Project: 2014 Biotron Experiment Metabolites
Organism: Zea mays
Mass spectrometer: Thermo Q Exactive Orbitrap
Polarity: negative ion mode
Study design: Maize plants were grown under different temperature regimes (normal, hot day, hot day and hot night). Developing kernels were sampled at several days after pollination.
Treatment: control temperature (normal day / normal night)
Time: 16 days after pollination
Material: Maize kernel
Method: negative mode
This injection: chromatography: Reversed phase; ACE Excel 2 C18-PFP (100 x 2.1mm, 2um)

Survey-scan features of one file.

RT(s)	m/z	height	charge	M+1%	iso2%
489	397.1119	7.9e4	-	-	-
489	488.0780	3.4e4	-	-	-
489	173.9260	2.7e4	-	-	-
489	528.1711	2.5e4	-	-	-
490	92.0066	2.0e5	-	-	-
490	136.8626	1.3e5	-	-	-
490	420.0899	1.1e5	-	-	-
490	80.9742	8.6e4	-	-	-
490	371.0979	4.7e4	-	-	-
490	297.1336	4.2e4	-	-	-
490	256.9375	2.5e4	-	-	-
491	680.1407	3.1e5	1	30	-
491	498.1606	2.7e5	1	23	-
491	534.1383	2.3e5	1	24	67
491	89.0237	1.9e5	-	-	-
491	230.9550	1.4e5	-	-	-
491	596.1366	8.7e4	1	27	-
491	361.1134	8.0e4	-	-	-
491	602.1239	7.9e4	1	31	54
491	674.1243	7.7e4	-	-	-
491	748.1332	6.9e4	1	37	-
491	676.2106	3.8e4	-	-	-
491	628.1216	3.5e4	-	-	-
491	112.8598	3.2e4	-	-	-
491	664.1262	3.2e4	-	-	-
491	328.1124	2.9e4	-	-	-
491	764.0936	2.8e4	-	-	-
491	145.0869	2.8e4	-	-	-
491	185.0274	2.8e4	-	-	-
491	90.9121	2.4e4	-	-	-
492	174.0555	2.4e5	1	17	-
492	165.0191	2.3e5	-	-	-
492	351.1297	4.6e4	-	-	-
492	399.1045	4.3e4	-	-	-
492	130.0663	3.7e4	-	-	-
492	372.0860	2.8e5	1	17	27
492	424.0872	8.6e4	1	19	-
492	518.0877	7.6e4	1	20	-
492	434.0847	7.2e4	-	-	-
492	190.0510	4.4e4	-	-	-
